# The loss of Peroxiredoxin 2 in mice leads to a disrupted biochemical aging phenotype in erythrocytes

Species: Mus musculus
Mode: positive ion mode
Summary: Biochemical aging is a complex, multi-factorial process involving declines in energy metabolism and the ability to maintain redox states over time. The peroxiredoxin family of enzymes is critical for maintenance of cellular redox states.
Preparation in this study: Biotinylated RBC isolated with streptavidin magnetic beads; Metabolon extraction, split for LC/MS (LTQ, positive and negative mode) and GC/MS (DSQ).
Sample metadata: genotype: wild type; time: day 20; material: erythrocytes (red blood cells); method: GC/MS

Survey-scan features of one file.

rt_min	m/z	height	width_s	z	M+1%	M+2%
6.19	180.1	3.8e5	1	-	-	-
6.19	178.0	3.7e5	1	-	-	-
6.19	268.1	3.7e5	1	-	-	-
6.19	223.2	3.6e5	1	-	-	-
6.19	291.7	3.5e5	1	-	-	-
6.19	102.4	3.3e5	1	-	-	-
6.19	292.3	3.2e5	2	-	-	-
6.19	55.1	3.2e5	1	-	-	-
6.19	293.1	3.1e5	1	-	-	-
6.19	279.8	3.0e5	1	-	-	-
6.19	296.7	4.6e6	2	-	-	-
6.19	91.1	3.6e6	1	-	-	-
6.19	92.1	2.4e6	1	1	11	2
6.19	77.0	1.8e6	1	-	-	-
6.19	132.1	1.7e6	1	-	-	-
6.19	117.0	1.2e6	1	-	-	-
6.19	210.1	1.1e6	1	-	-	-
6.19	103.0	1.0e6	1	-	-	-
6.19	146.2	9.5e5	2	-	-	-
6.19	162.2	9.3e5	1	-	-	-
6.19	105.0	8.3e5	1	-	-	-
6.19	312.0	8.2e5	1	-	-	-
6.19	293.4	5.1e5	1	-	-	-
6.19	163.1	4.8e5	1	-	-	-
6.19	104.0	4.2e5	1	-	-	-
6.19	65.1	4.0e5	1	-	-	-
6.19	107.0	3.7e5	1	1	10	21
6.19	204.0	3.4e5	2	-	-	-
6.19	89.0	3.4e5	1	-	-	-
6.19	87.0	3.2e5	1	-	-	-
6.19	78.1	3.0e5	2	-	-	-
6.19	79.1	3.0e5	1	1	12	10
6.22	70.1	7.4e5	1	-	-	-
6.22	160.2	3.5e5	1	-	-	-
6.23	170.2	4.5e5	2	-	-	-
6.43	73.0	1.3e6	3	1	11	-
6.43	142.1	2.0e6	1	1	15	6
6.75	73.0	1.7e6	3	-	-	-
6.75	207.1	1.2e6	2	1	23	12
6.90	204.2	2.6e6	1	1	19	16
6.90	218.2	1.6e6	1	1	18	8
6.90	203.3	3.4e5	1	-	-	-
6.90	72.1	3.2e5	2	-	-	-
6.90	188.2	2.9e5	1	-	-	-
6.91	73.0	3.0e6	2	-	-	-
6.91	147.1	7.6e5	2	1	19	11
6.91	74.1	4.2e5	1	-	-	-
6.91	75.0	5.7e5	2	-	-	-
6.91	256.2	5.5e5	1	1	19	-
6.91	255.2	3.7e5	1	-	-	-
6.91	203.6	3.6e5	2	-	-	-
6.91	240.2	3.4e5	1	-	-	-
6.91	241.1	2.7e6	1	1	23	10
6.91	113.1	3.1e5	1	-	-	-
7.03	75.1	3.5e5	2	-	-	-
7.04	72.2	4.0e5	1	-	-	-
7.04	216.2	3.9e5	1	1	21	8
7.09	112.2	3.2e5	1	1	12	-
7.11	73.0	1.9e6	2	1	10	-
7.11	218.2	6.4e5	1	-	-	-
7.11	219.2	5.0e5	1	-	-	-
7.11	117.0	4.0e5	1	-	-	-
7.40	125.5	4.2e5	2	-	-	-
7.41	126.1	3.2e6	1	1	11	1
7.45	206.7	2.8e5	1	-	-	-
7.74	71.1	2.8e5	1	-	-	-
7.83	77.1	3.3e5	2	-	-	-
7.83	90.0	3.1e5	1	-	-	-
7.83	92.1	3.6e6	1	1	8	2
7.83	91.1	3.5e6	1	-	-	-
7.83	190.2	1.0e6	1	1	18	-
7.83	57.2	5.5e5	1	1	8	-
7.83	281.1	4.1e5	1	1	30	18
7.83	105.1	4.0e5	1	-	-	-
7.83	65.1	3.4e5	1	-	-	-
7.83	78.2	2.8e5	1	-	-	-
7.88	73.0	1.4e6	2	1	9	-
7.88	147.1	7.4e5	2	-	-	-
8.07	195.3	6.7e5	2	-	-	-
8.07	194.9	3.8e5	1	-	-	-
8.07	72.1	3.3e5	2	-	-	-
8.07	196.1	9.2e6	1	1	15	4
8.07	73.0	4.1e6	1	-	-	-
8.07	77.0	5.9e5	2	1	10	6
8.07	270.2	5.8e5	1	1	23	10
8.07	74.1	5.6e5	1	-	-	-
8.07	75.1	4.1e5	2	-	-	-
8.12	232.1	8.6e5	1	1	16	12
8.14	155.0	3.1e5	2	-	-	-
8.15	156.1	4.1e6	1	1	12	5
8.15	73.0	3.1e6	1	1	10	15
8.15	147.1	8.4e5	2	1	17	10
8.15	230.1	3.7e5	2	-	-	-
8.38	115.0	3.3e5	1	-	-	-
8.80	142.1	7.4e5	1	1	19	-
8.80	70.1	4.4e5	1	1	9	-
8.82	246.2	1.3e6	1	1	24	11
8.82	73.0	1.4e6	1	-	-	-
8.82	147.1	6.8e5	2	1	16	19
8.82	128.1	4.4e5	1	-	-	-
8.82	75.0	3.7e5	2	-	-	-
9.09	73.1	4.1e5	5	-	-	-
9.29	92.1	3.1e6	1	1	8	1
9.29	91.1	2.7e6	1	-	-	-
9.29	218.2	8.2e5	1	1	25	4
9.35	73.0	4.8e6	1	1	9	12
9.35	277.2	3.5e6	1	1	26	8
9.35	292.3	1.8e6	1	1	23	5
9.35	221.2	7.4e5	1	-	-	-
9.35	261.2	3.0e5	2	1	14	11
9.35	57.1	8.9e5	1	1	9	12
9.41	84.2	4.8e5	1	1	11	6
9.42	83.8	2.9e5	2	-	-	-
9.56	156.1	6.4e5	1	1	20	6
9.56	226.3	4.0e5	2	-	-	-
9.56	73.1	5.0e6	1	1	11	14
9.56	227.2	3.4e6	1	1	20	9
9.56	147.1	2.7e6	1	1	18	9
9.56	203.2	1.7e6	1	-	-	-
9.56	317.3	7.8e5	1	1	29	24
9.56	128.0	6.9e5	1	-	-	-
9.56	216.2	5.0e5	1	1	23	25
9.56	126.1	4.6e5	1	-	-	-
9.56	204.2	4.6e5	1	-	-	-
9.56	155.1	4.2e5	1	-	-	-
9.56	211.2	3.5e5	1	-	-	-
9.56	188.1	3.1e5	1	1	17	25
9.71	116.2	1.9e6	1	-	-	-
9.71	269.2	3.4e5	2	-	-	-
9.72	73.0	1.4e7	1	-	-	-
9.72	75.0	1.0e7	1	1	7	5
9.72	117.0	9.5e6	1	1	9	4
9.72	271.3	9.0e6	1	1	21	7
9.72	129.0	4.5e6	1	1	17	-
9.72	132.1	3.4e6	1	-	-	-
9.72	131.1	2.4e6	1	-	-	-
9.72	55.1	2.4e6	1	-	-	-
9.72	145.1	2.2e6	1	1	14	-
9.72	74.1	2.0e6	1	-	-	-
9.72	72.2	1.3e6	2	-	-	-
9.72	270.5	1.3e6	1	-	-	-
9.72	69.1	8.8e5	1	-	-	-
9.72	133.1	6.4e5	1	-	-	-
9.72	201.2	6.2e5	1	1	18	6
9.72	57.1	6.2e5	1	-	-	-
9.72	227.3	4.7e5	2	-	-	-
9.72	115.3	4.6e5	1	-	-	-
9.72	97.0	4.5e5	1	-	-	-
9.72	81.1	4.3e5	1	-	-	-
9.72	56.1	4.3e5	1	-	-	-
9.72	71.1	4.2e5	1	-	-	-
9.72	67.1	4.0e5	2	-	-	-
9.72	83.1	3.8e5	1	-	-	-
9.72	61.0	3.3e5	1	-	-	-
9.72	143.1	3.2e5	2	-	-	-
9.72	144.2	3.1e5	1	-	-	-
9.72	98.1	3.0e5	1	-	-	-
9.72	128.2	2.9e5	2	-	-	-
9.72	59.1	2.9e5	1	-	-	-
9.72	70.1	2.8e5	1	-	-	-
9.72	269.7	4.3e5	1	-	-	-
9.72	227.1	3.8e5	1	-	-	-
9.72	95.1	3.5e5	2	-	-	-
9.74	299.2	5.7e5	1	1	33	16
9.74	357.2	4.0e5	1	1	28	26
9.83	331.1	2.9e5	2	1	35	25
9.83	253.1	5.2e5	2	-	-	-
9.84	147.1	6.2e5	2	1	18	24
9.84	155.1	4.8e5	1	-	-	-
9.84	73.0	1.6e6	1	-	-	-
9.84	156.1	1.0e6	1	1	14	11
9.84	75.0	3.4e5	2	-	-	-
9.84	155.3	3.1e5	3	-	-	-
9.85	74.1	3.1e5	1	-	-	-
10.02	299.1	1.4e6	1	-	-	-
10.02	72.1	1.1e6	1	-	-	-
10.02	357.1	9.5e5	1	1	25	15
10.02	211.1	7.3e5	1	-	-	-
10.02	387.2	5.6e5	1	1	30	16
10.02	315.1	4.6e5	1	1	27	-
10.03	226.1	7.9e6	1	-	-	-
10.03	147.1	4.2e6	1	1	17	7
10.03	228.1	3.0e6	1	1	22	5
10.03	227.1	2.4e6	1	-	-	-
10.03	225.3	1.4e6	1	-	-	-
10.03	300.2	1.3e6	1	-	-	-
10.03	125.0	7.9e5	1	-	-	-
10.03	216.1	6.8e5	1	-	-	-
10.03	59.1	5.6e5	1	-	-	-
10.03	133.0	5.5e5	1	-	-	-
10.03	101.1	5.5e5	1	-	-	-
10.03	301.2	4.7e5	1	-	-	-
10.03	224.1	4.6e5	1	-	-	-
10.03	302.2	4.4e5	1	1	19	-
10.03	130.1	4.2e5	1	-	-	-
10.03	131.1	4.1e5	1	-	-	-
10.03	210.1	2.9e5	1	-	-	-
10.03	127.0	2.9e5	1	-	-	-
10.03	73.0	2.2e7	1	1	9	8
10.03	218.2	1.9e7	1	1	20	9
10.03	217.1	2.0e6	1	-	-	-
10.03	100.0	1.9e6	1	-	-	-
10.03	146.1	6.6e5	1	-	-	-
10.03	103.0	4.5e5	1	-	-	-
10.03	132.0	4.3e5	1	-	-	-
10.03	215.3	4.3e5	1	-	-	-
10.07	265.1	3.3e5	1	1	20	23
10.12	142.1	6.2e5	1	1	13	10
10.51	72.3	3.4e5	1	-	-	-
10.51	73.0	1.5e6	2	1	9	-
10.56	204.2	2.7e6	1	1	20	14
10.56	73.0	1.9e6	1	1	9	13
10.56	191.2	7.7e5	1	1	17	13
10.56	147.2	7.5e5	1	1	18	10
10.56	217.2	7.1e5	1	1	26	11
10.56	203.2	4.0e5	1	-	-	-
10.60	246.2	5.2e5	1	1	19	-
10.61	92.1	3.3e6	1	1	7	1
10.61	91.1	2.7e6	1	-	-	-
10.61	57.2	3.3e5	1	-	-	-
10.61	133.2	3.1e5	1	-	-	-
10.64	73.1	6.7e5	2	-	-	-
10.64	191.1	3.1e5	1	1	19	-
10.73	73.0	2.5e6	1	1	10	-
10.73	174.2	1.5e6	1	1	20	6
10.73	317.3	1.1e6	1	1	26	-
10.73	156.2	6.8e5	1	1	14	7
10.73	230.2	3.9e5	1	1	21	-
10.73	128.1	3.9e5	1	-	-	-
10.99	204.1	5.8e6	1	1	21	8
10.99	73.0	4.0e6	1	1	11	10
10.99	191.2	1.5e6	1	1	18	9
10.99	147.1	1.2e6	1	-	-	-
10.99	217.2	9.5e5	1	-	-	-
10.99	203.1	5.1e5	1	-	-	-
10.99	189.2	3.7e5	1	-	-	-
10.99	218.1	3.6e5	1	-	-	-
10.99	148.1	2.9e5	1	-	-	-
11.36	73.1	2.2e6	1	-	-	-
11.36	117.0	1.5e6	1	1	9	7
11.36	313.3	1.5e6	1	1	31	7
11.36	75.0	1.3e6	1	1	10	10
11.36	129.1	7.5e5	1	1	12	-
11.36	132.1	5.6e5	1	-	-	-
11.36	145.1	5.3e5	1	-	-	-
11.36	131.1	4.1e5	1	-	-	-
11.36	55.1	3.9e5	1	-	-	-
11.36	74.1	3.5e5	1	-	-	-
11.36	116.0	3.2e5	2	-	-	-
11.54	217.2	3.2e5	1	1	16	-
11.54	305.1	3.1e5	1	-	-	-
11.57	73.0	8.1e5	2	-	-	-
11.57	320.2	3.1e5	1	-	-	-
11.58	204.2	5.5e5	1	-	-	-
11.58	147.1	5.3e5	2	-	-	-
11.58	191.2	2.8e5	1	-	-	-
11.62	92.1	4.8e6	1	1	9	2
11.62	91.1	4.1e6	1	-	-	-
11.62	274.4	9.2e5	1	1	23	3
11.62	57.1	5.9e5	1	1	11	-
11.62	133.0	5.1e5	2	1	18	7
11.62	105.1	4.8e5	1	-	-	-
11.62	55.1	4.0e5	1	-	-	-
11.62	71.1	2.9e5	1	-	-	-
11.62	78.1	2.8e5	1	-	-	-
11.62	73.1	5.7e5	3	-	-	-
11.62	273.9	3.3e5	1	-	-	-
11.93	299.1	8.8e5	1	1	33	13
11.93	73.1	8.6e5	1	1	11	-
11.93	211.0	4.6e5	2	1	20	7
11.93	297.1	3.8e5	1	1	30	-
12.01	227.1	3.5e5	2	-	-	-
12.01	299.2	3.0e5	2	-	-	-
12.01	73.1	1.2e6	2	1	12	-
12.01	72.5	5.3e5	1	-	-	-
12.01	147.1	4.8e5	2	-	-	-
12.01	299.0	3.9e5	2	-	-	-
12.01	211.0	3.2e5	1	-	-	-
12.01	227.0	3.1e5	2	-	-	-
12.06	75.0	4.8e5	2	-	-	-
12.06	117.0	4.2e5	1	-	-	-
12.06	129.1	3.8e5	2	1	18	-
12.15	73.1	1.9e6	1	-	-	-
12.15	341.3	7.8e5	1	1	25	12
12.15	117.0	1.4e6	1	1	14	3
12.15	75.0	1.1e6	1	1	10	10
12.15	129.0	5.4e5	2	-	-	-
12.15	145.0	4.9e5	2	-	-	-
12.15	55.1	4.0e5	2	-	-	-
12.15	132.1	3.6e5	1	-	-	-
12.15	74.1	3.2e5	1	-	-	-
12.41	302.3	6.9e5	1	1	25	2
12.41	133.2	3.2e5	1	-	-	-
12.41	92.1	4.1e6	1	1	8	3
12.41	91.1	2.8e6	1	-	-	-
12.41	57.2	4.6e5	1	1	6	-
12.41	55.1	3.9e5	1	-	-	-
12.41	105.1	2.8e5	1	-	-	-
12.51	73.0	7.7e5	2	-	-	-
12.57	73.0	1.7e6	2	1	11	-
12.57	204.2	9.3e5	1	1	24	14
12.57	299.1	7.2e5	1	1	28	9
12.57	387.2	6.8e5	1	1	37	19
12.58	147.1	5.6e5	2	-	-	-
12.58	217.2	4.5e5	1	-	-	-
12.58	129.2	4.3e5	1	1	11	-
12.59	75.1	5.4e5	3	1	13	23
12.59	79.1	3.6e5	1	-	-	-
12.89	72.6	2.8e5	1	-	-	-
12.99	75.0	2.8e5	16	-	-	-
13.06	330.0	4.6e5	1	-	-	-
13.07	92.1	4.5e6	1	1	10	2
13.07	91.1	3.1e6	1	-	-	-
13.07	57.1	5.8e5	1	-	-	-
13.07	133.1	5.4e5	1	-	-	-
13.07	330.5	5.2e5	1	-	-	-
13.07	55.1	3.7e5	1	-	-	-
13.07	105.1	3.5e5	1	-	-	-
13.07	71.1	2.8e5	1	-	-	-
13.18	75.1	3.1e5	12	-	-	-
13.36	73.1	9.1e5	2	-	-	-
13.43	72.6	3.4e5	2	-	-	-
14.28	280.7	3.7e5	2	-	-	-
14.32	206.4	3.0e5	4	-	-	-
14.40	206.4	4.2e5	1	-	-	-
14.44	72.5	5.1e5	1	-	-	-
14.46	206.5	3.5e5	5	-	-	-
14.65	133.1	4.0e5	2	-	-	-
14.71	464.5	4.1e5	1	1	43	9
14.71	333.4	2.6e6	1	1	30	6
14.71	374.4	2.1e6	1	1	32	9
14.71	359.4	1.8e6	1	1	34	6
14.71	373.4	1.5e6	1	-	-	-
14.71	151.2	1.2e6	2	-	-	-
14.71	76.1	1.2e6	2	-	-	-
14.71	165.2	1.1e6	2	-	-	-
14.71	125.1	1.1e6	2	-	-	-
14.71	332.4	9.8e5	2	-	-	-
14.71	261.3	9.8e5	1	1	24	-
14.71	150.2	9.4e5	2	-	-	-
14.71	113.1	8.0e5	1	-	-	-
14.71	124.2	7.8e5	2	-	-	-
14.71	136.2	7.6e5	2	-	-	-
14.71	164.2	7.5e5	2	-	-	-
14.71	166.2	6.8e5	1	-	-	-
14.71	139.2	5.7e5	2	-	-	-
14.71	152.2	5.1e5	2	-	-	-
14.71	99.1	4.6e5	2	-	-	-
14.71	167.2	4.4e5	2	-	-	-
14.71	358.4	4.2e5	2	-	-	-
14.71	112.1	4.2e5	2	-	-	-
14.71	449.4	3.9e5	1	1	39	-
14.71	372.3	3.2e5	2	-	-	-
14.71	86.1	3.0e5	1	-	-	-
14.71	357.7	2.9e5	1	-	-	-
14.71	126.2	6.3e5	2	-	-	-
14.71	221.2	6.0e5	2	-	-	-
14.71	260.3	5.6e5	2	-	-	-
14.71	218.3	5.6e5	2	-	-	-
14.71	153.2	5.5e5	2	-	-	-
14.71	84.1	4.3e5	2	-	-	-
14.71	138.2	3.8e5	2	-	-	-
14.71	178.2	3.3e5	2	-	-	-
14.72	327.3	1.8e6	2	-	-	-
14.72	72.2	1.2e6	2	-	-	-
14.72	176.2	4.0e5	2	-	-	-
14.72	232.2	2.9e5	2	-	-	-
14.72	129.0	2.6e7	1	1	18	20
14.72	73.0	1.7e7	1	-	-	-
14.72	329.4	1.6e7	1	1	27	4
14.72	75.0	9.7e6	1	-	-	-
14.72	368.4	8.0e6	1	1	35	6
14.72	121.1	6.8e6	1	-	-	-
14.72	119.1	6.8e6	1	-	-	-
14.72	57.1	6.8e6	2	1	6	7
14.72	353.4	6.5e6	1	1	26	7
14.72	81.1	6.3e6	1	1	12	-
14.72	145.1	6.1e6	1	-	-	-
14.72	107.1	5.9e6	1	-	-	-
14.72	55.1	5.8e6	1	-	-	-
14.72	105.1	5.1e6	1	-	-	-
14.72	71.1	4.9e6	1	-	-	-
14.72	69.1	4.8e6	2	-	-	-
14.72	133.1	4.7e6	1	-	-	-
14.72	93.1	4.6e6	1	-	-	-
14.72	328.4	4.5e6	1	-	-	-
14.72	159.2	4.3e6	1	-	-	-
14.72	147.2	4.1e6	1	-	-	-
14.72	79.1	4.0e6	1	-	-	-
14.72	109.1	3.8e6	1	-	-	-
14.72	120.1	3.7e6	1	-	-	-
14.72	143.1	3.6e6	1	-	-	-
14.72	91.1	3.6e6	1	-	-	-
14.72	161.2	3.5e6	1	-	-	-
14.72	247.3	3.4e6	1	1	23	6
14.72	213.2	3.1e6	1	-	-	-
14.72	135.1	3.0e6	1	-	-	-
14.72	67.1	2.9e6	1	-	-	-
14.72	255.2	2.9e6	1	1	18	10
14.72	83.1	2.9e6	1	-	-	-
